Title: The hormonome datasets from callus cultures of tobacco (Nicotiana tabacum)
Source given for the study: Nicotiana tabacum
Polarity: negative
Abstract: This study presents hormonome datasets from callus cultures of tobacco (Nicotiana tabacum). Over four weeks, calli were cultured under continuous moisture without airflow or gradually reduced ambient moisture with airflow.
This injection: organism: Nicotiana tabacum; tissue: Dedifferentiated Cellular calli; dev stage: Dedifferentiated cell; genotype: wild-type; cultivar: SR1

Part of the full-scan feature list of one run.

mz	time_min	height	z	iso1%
136.991	8.50	2.1e3	-	-
137.036	8.52	2.8e3	-	-
137.044	8.53	1.3e3	-	-
137.097	8.53	1.1e3	-	-
137.030	8.54	1.4e3	-	-
141.046	8.54	1.1e3	-	-
136.991	8.58	1.9e3	-	-
141.092	8.59	1.6e4	-	-
137.044	8.59	1.2e3	-	-
137.018	8.62	1.2e3	-	-
137.030	8.64	1.5e3	-	-
136.999	8.65	1.1e3	-	-
140.995	8.67	5.6e2	-	-
137.061	8.68	3.3e3	-	-
349.114	8.74	4.6e4	-	-
347.135	8.76	1.5e5	-	-
347.055	8.79	3.3e3	-	-
349.187	8.81	1.3e6	-	-
349.151	8.86	1.3e6	-	-
347.102	8.88	8.6e4	-	-
349.138	8.89	3.1e3	-	-
349.058	8.90	1.3e4	-	-
347.172	8.90	6.3e5	-	-
347.126	8.97	9.7e4	-	-
347.102	8.99	1.5e5	-	-
349.142	9.01	1.3e4	-	-
347.079	9.02	9.4e3	-	-
349.163	9.04	1.3e6	-	-
347.162	9.07	3.0e4	-	-
349.143	9.10	1.0e4	-	-
347.115	9.14	7.6e4	-	-
349.094	9.20	2.4e6	-	-
347.041	9.21	3.3e3	-	-
349.187	9.21	1.2e6	-	-
347.208	9.22	2.4e4	-	-
349.026	9.25	3.4e3	-	-
347.090	9.25	1.5e4	-	-
347.172	9.29	3.4e5	-	-
349.025	9.31	1.1e3	-	-
347.126	9.39	3.9e6	-	-
349.131	9.40	1.2e5	-	-
346.995	9.43	8.5e4	-	-
347.115	9.49	1.3e5	-	-
179.072	9.54	5.9e4	-	-
174.103	9.55	9.8e2	-	-
174.122	9.59	7.1e2	-	-
179.088	9.62	1.5e4	-	-
179.064	9.62	1.9e3	-	-
179.046	9.65	1.6e3	-	-
179.026	9.67	7.3e2	-	-
174.102	9.67	1.0e3	-	-
174.122	9.67	7.9e2	-	-
179.119	9.71	3.7e4	-	-
179.065	9.73	5.2e2	-	-
174.049	9.74	1.7e3	-	-
179.002	9.78	2.4e3	-	-
174.085	9.82	9.6e4	-	-
174.122	9.88	3.5e3	-	-
174.096	9.91	1.1e3	-	-
179.014	9.93	3.0e4	-	-
178.978	9.93	2.6e4	-	-
179.026	10.01	7.9e2	-	-
179.035	10.06	2.1e5	-	-
174.102	10.07	1.0e3	-	-
179.048	10.09	6.7e4	-	-
174.102	10.15	1.2e3	-	-
179.002	10.20	1.2e4	-	-
179.010	10.20	8.7e3	-	-
174.041	10.21	2.4e3	-	-
179.072	10.22	4.2e4	-	-
174.097	10.27	2.4e3	-	-
179.119	10.28	3.0e4	-	-
174.093	10.30	5.1e2	-	-
179.048	10.32	3.5e3	-	-
179.027	10.33	7.3e2	-	-
174.102	10.36	1.1e3	-	-
173.987	10.37	4.2e3	-	-
174.122	10.38	4.8e3	-	-
179.002	10.42	3.2e3	-	-
179.060	10.44	1.5e4	-	-
179.063	10.45	1.1e4	-	-
178.994	10.49	4.2e3	-	-
179.056	10.51	1.1e4	-	-
174.028	10.57	1.4e3	-	-
179.088	10.58	3.1e5	-	-
174.085	10.63	4.3e4	-	-
174.078	10.66	6.7e2	-	-
174.110	10.68	1.1e3	-	-
174.056	10.71	6.2e4	-	-
179.108	10.76	4.6e3	-	-
179.119	10.81	1.7e3	-	-
174.049	10.91	1.7e3	-	-
179.064	10.97	1.6e3	-	-
179.061	11.05	1.4e3	-	-
179.060	11.09	1.1e3	-	-
174.020	11.13	3.4e3	-	-
174.077	11.14	2.5e3	-	-
179.046	11.15	2.5e3	-	-
178.978	11.17	2.1e4	-	-
179.014	11.18	1.3e4	-	-
179.071	11.21	3.6e5	-	-
179.082	11.25	1.2e3	-	-
174.049	11.30	1.5e3	-	-
179.026	11.32	2.2e3	-	-
179.035	11.37	6.0e5	-	-
179.046	11.45	1.9e3	-	-
179.056	11.49	8.2e3	-	-
263.077	11.52	3.9e4	-	-
269.103	11.55	1.0e5	-	-
263.069	11.58	1.3e3	-	-
263.041	11.59	2.3e3	-	-
269.140	11.60	1.9e5	-	-
263.056	11.61	1.8e4	-	-
269.123	11.69	2.7e4	-	-
269.067	11.72	5.0e3	-	-
263.069	11.72	1.8e3	-	-
269.115	11.73	2.0e3	-	-
263.035	11.74	3.2e3	-	-
269.249	11.75	1.2e3	-	-
263.041	11.78	2.0e3	-	-
269.176	11.81	3.8e4	-	-
263.150	11.81	1.8e4	-	-
263.041	11.84	1.7e3	-	-
269.151	11.90	2.9e3	-	-
263.140	11.91	1.4e3	-	-
269.115	11.91	1.4e3	-	-
269.249	11.92	1.4e3	-	-
269.151	11.93	3.4e3	-	-
269.155	11.93	9.8e2	-	-
263.035	11.95	1.9e3	-	-
269.088	11.95	3.9e3	-	-
263.056	11.98	1.4e4	-	-
269.151	11.99	3.4e3	-	-
269.077	12.02	1.4e5	-	-
269.167	12.09	3.4e3	-	-
269.093	12.11	1.9e4	-	-
263.129	12.13	6.3e5	-	-
269.115	12.13	2.6e3	-	-
263.035	12.15	1.3e3	-	-
263.069	12.15	1.1e3	-	-
263.069	12.18	1.3e3	-	-
269.103	12.19	1.6e5	-	-
263.042	12.20	1.4e3	-	-
263.069	12.25	1.4e3	-	-
269.176	12.28	1.5e4	-	-
269.088	12.28	5.0e3	-	-
263.104	12.29	5.2e3	-	-
269.123	12.30	3.7e3	-	-
269.059	12.31	1.5e3	-	-
263.150	12.32	1.3e6	-	-
269.114	12.36	1.1e3	-	-
269.093	12.38	1.0e5	-	-
263.069	12.41	1.3e3	-	-
263.035	12.42	8.4e2	-	-
269.046	12.43	4.1e3	-	-
269.249	12.44	1.2e3	-	-
263.093	12.48	3.9e4	-	-
269.150	12.48	2.4e4	-	-
269.059	12.51	1.6e3	-	-
269.067	12.53	3.2e3	-	-
263.139	12.55	1.0e3	-	-
269.115	12.56	2.5e3	-	-
269.006	12.58	1.2e3	-	-
263.140	12.59	8.9e2	-	-
263.077	12.61	6.5e4	-	-
269.139	12.62	3.7e5	-	-
269.059	12.66	1.9e3	-	-
263.140	12.67	1.1e3	-	-
263.041	12.70	3.0e3	-	-
269.150	12.71	1.0e4	-	-
263.069	12.72	2.2e3	-	-
269.103	12.76	5.6e4	-	-
269.167	12.79	3.8e3	-	-
269.123	12.81	1.3e3	-	-
262.976	12.82	1.5e3	-	-
269.249	12.83	1.1e3	-	-
269.151	12.86	3.7e3	-	-
263.140	12.88	2.0e3	-	-
269.176	12.91	1.3e4	-	-
263.077	12.91	8.0e4	-	-
269.060	12.92	5.5e3	-	-
263.020	12.94	1.7e3	-	-
269.130	12.94	4.1e4	-	-
263.165	12.98	2.7e4	-	-
269.123	12.99	1.1e5	-	-
269.166	13.05	4.7e5	-	-
263.129	13.11	4.8e6	-	-
263.106	13.17	7.1e3	-	-
269.077	13.18	3.0e3	-	-
263.056	13.22	5.1e3	-	-
263.041	13.23	2.8e3	-	-
263.165	13.24	3.1e3	-	-
268.999	13.27	2.8e4	-	-
263.069	13.30	1.5e3	-	-
269.103	13.30	8.1e4	-	-
269.130	13.33	5.2e3	-	-
269.067	13.35	3.0e3	-	-
269.123	13.36	4.8e3	-	-
269.077	13.37	1.9e3	-	-
269.159	13.38	4.5e3	-	-
269.115	13.38	4.4e3	-	-
269.176	13.40	3.4e4	-	-
263.069	13.41	1.6e3	-	-
269.130	13.44	4.1e3	-	-
269.249	13.44	1.2e3	-	-
268.999	13.53	1.3e4	-	-
269.082	13.54	5.8e3	-	-
263.077	13.56	5.6e4	-	-
269.151	13.62	3.7e3	-	-
269.155	13.65	8.0e2	-	-
263.069	13.66	2.1e3	-	-
269.166	13.67	1.6e3	-	-
262.988	13.70	7.4e3	-	-
269.123	13.71	3.2e3	-	-
269.167	13.71	1.3e3	-	-
263.096	13.76	5.7e4	-	-
269.151	13.76	8.5e4	-	-
263.020	13.79	8.9e2	-	-
269.006	13.80	1.3e3	-	-
269.166	13.81	1.3e3	-	-
263.069	13.83	1.3e3	-	-
263.105	13.84	1.3e3	-	-
269.082	13.85	4.8e4	-	-
263.041	13.87	2.7e3	-	-
263.139	13.94	9.7e2	-	-
269.140	13.97	1.2e6	-	-
263.150	13.97	1.5e4	-	-
263.093	13.98	5.0e4	-	-
269.249	14.00	1.4e3	-	-
268.999	14.04	5.9e3	-	-
269.067	14.06	2.3e3	-	-
269.082	14.13	2.1e3	-	-
269.155	14.14	4.8e3	-	-
269.124	14.15	5.1e3	-	-
269.152	14.16	4.4e3	-	-
269.167	14.17	1.6e3	-	-
269.166	14.19	1.8e3	-	-
269.176	14.25	8.7e4	-	-
263.077	14.26	1.4e5	-	-
269.006	14.31	1.4e3	-	-
269.249	14.35	1.4e3	-	-
263.165	14.35	1.7e3	-	-
269.167	14.37	4.3e3	-	-
263.129	14.41	6.1e4	-	-
263.006	14.42	2.0e4	-	-
269.077	14.42	2.6e3	-	-
268.999	14.43	1.4e3	-	-
263.140	14.46	1.7e3	-	-
208.940	14.56	1.3e3	-	-
214.153	14.57	1.0e3	-	-
214.117	14.60	7.0e4	-	-
209.094	14.63	3.4e3	-	-
209.030	14.64	7.3e2	-	-
214.145	14.67	1.5e5	-	-
209.082	14.67	3.5e4	-	-
214.088	14.70	3.0e3	-	-
209.056	14.71	1.9e3	-	-
214.063	14.74	1.4e3	-	-
209.067	14.75	1.1e4	-	-
209.014	14.78	1.1e3	-	-
214.080	14.79	1.2e3	-	-
208.985	14.79	1.6e3	-	-
209.072	14.81	1.0e3	-	-
214.080	14.83	8.9e2	-	-
214.150	14.85	5.0e3	-	-
214.051	14.90	1.1e3	-	-
209.101	14.90	1.1e4	-	-
214.015	14.92	9.1e2	-	-
208.940	14.93	1.2e3	-	-
209.020	14.93	1.1e3	-	-
214.109	14.97	4.4e3	-	-
209.030	14.97	5.3e2	-	-
208.985	15.00	1.7e3	-	-
208.940	15.00	1.3e3	-	-
214.063	15.00	1.6e3	-	-
214.088	15.00	1.2e3	-	-
214.072	15.02	1.1e3	-	-
209.046	15.03	1.1e4	-	-
209.072	15.06	1.2e3	-	-
214.063	15.07	1.2e3	-	-
214.003	15.09	1.7e3	-	-
214.158	15.15	5.3e3	-	-
209.072	15.17	1.1e3	-	-
214.150	15.18	1.9e6	-	-
209.014	15.18	1.1e3	-	-
214.186	15.22	2.7e3	-	-
214.110	15.22	2.5e3	-	-
209.119	15.22	1.4e5	-	-
208.940	15.31	1.2e3	-	-
209.021	15.32	1.4e3	-	-
214.003	15.35	1.6e3	-	-
214.063	15.35	1.5e3	-	-
208.940	15.38	1.5e3	-	-
214.087	15.40	9.2e3	-	-
209.020	15.43	1.1e3	-	-
214.081	15.45	9.5e2	-	-
209.155	15.48	2.7e3	-	-
214.003	15.49	1.6e3	-	-
214.072	15.51	1.2e3	-	-
208.940	15.51	8.9e2	-	-
214.036	15.54	1.1e3	-	-
208.985	15.57	1.7e3	-	-
209.057	15.58	1.4e3	-	-
214.003	15.60	2.0e3	-	-
209.005	15.63	5.7e3	-	-
214.072	15.64	1.6e3	-	-
209.014	15.67	1.0e3	-	-
209.021	15.68	1.2e3	-	-
214.080	15.70	8.1e2	-	-
209.009	15.72	5.1e3	-	-
214.063	15.79	1.3e3	-	-
214.063	15.84	1.4e3	-	-
214.072	15.85	1.1e3	-	-
209.155	15.86	1.5e3	-	-
214.003	15.89	1.4e3	-	-
214.081	15.89	9.1e2	-	-
209.095	15.90	5.3e3	-	-
214.063	15.93	1.3e3	-	-
209.072	15.94	1.1e3	-	-
214.117	15.96	8.7e3	-	-
208.940	15.96	1.8e3	-	-
214.081	16.04	1.2e3	-	-
209.072	16.07	2.6e4	-	-
209.082	16.12	3.1e5	-	-
209.101	16.12	1.8e5	-	-
214.003	16.12	2.1e3	-	-
209.095	16.15	5.0e3	-	-
214.072	16.19	1.2e3	-	-
214.080	16.19	7.5e2	-	-
208.985	16.25	2.3e3	-	-
214.080	16.26	8.1e2	-	-
209.107	16.27	1.4e3	-	-
209.020	16.27	1.1e3	-	-
209.077	16.31	1.2e3	-	-
209.109	16.32	3.1e3	-	-
209.021	16.33	1.1e3	-	-
214.080	16.34	8.8e2	-	-
209.110	16.34	2.7e3	-	-
214.063	16.35	1.8e3	-	-
209.013	16.37	1.1e3	-	-
209.020	16.39	8.5e2	-	-
214.062	16.41	1.5e3	-	-
209.155	16.45	4.0e3	-	-
214.145	16.46	1.1e4	-	-
209.020	16.46	1.1e3	-	-
214.063	16.50	1.2e3	-	-
214.015	16.52	1.1e3	-	-
214.036	16.55	1.5e3	-	-
214.072	16.55	1.4e3	-	-
214.003	16.59	1.5e3	-	-
209.021	16.61	1.3e3	-	-
214.063	16.63	1.5e3	-	-
209.056	16.66	2.0e3	-	-
214.003	16.66	1.7e3	-	-
214.080	16.75	1.1e3	-	-
208.985	16.75	2.1e3	-	-
209.013	16.76	7.8e2	-	-
214.072	16.78	1.2e3	-	-
209.013	16.80	1.0e3	-	-
214.154	16.81	3.1e3	-	-
214.150	16.83	1.6e3	-	-
214.036	16.83	1.2e3	-	-
214.003	16.87	1.5e3	-	-
214.015	16.93	1.0e3	-	-
209.102	16.94	1.7e3	-	-
214.063	16.96	1.1e3	-	-
208.984	16.98	1.7e3	-	-
209.020	16.98	9.9e2	-	-
331.140	17.04	9.3e3	-	-
333.005	17.04	1.1e3	-	-
333.219	17.05	3.0e3	-	-
333.050	17.05	2.8e3	-	-
333.083	17.08	1.8e3	-	-
331.131	17.08	4.7e3	-	-
331.120	17.09	6.1e3	-	-
333.063	17.12	1.0e3	-	-
331.177	17.13	1.1e5	-	-
333.208	17.13	2.1e3	-	-
331.228	17.16	7.7e3	-	-
333.182	17.17	4.5e3	-	-
333.120	17.17	2.6e3	-	-
333.156	17.19	6.3e3	-	-
331.148	17.23	3.5e4	-	-
331.249	17.26	1.6e4	-	-
331.047	17.27	1.6e3	-	-
333.111	17.28	3.1e3	-	-
331.213	17.30	9.9e4	-	-
333.147	17.31	2.3e4	-	-
333.135	17.32	1.0e4	-	-
333.074	17.33	1.6e3	-	-
331.167	17.35	5.6e3	-	-
333.192	17.37	3.2e5	-	-
331.131	17.41	2.2e3	-	-
333.120	17.41	2.5e3	-	-
333.219	17.42	2.5e3	-	-
333.031	17.45	5.5e3	-	-
333.245	17.49	3.1e4	-	-
331.240	17.50	4.3e6	-	-
331.167	17.53	1.2e4	-	-
331.193	17.58	3.7e3	-	-
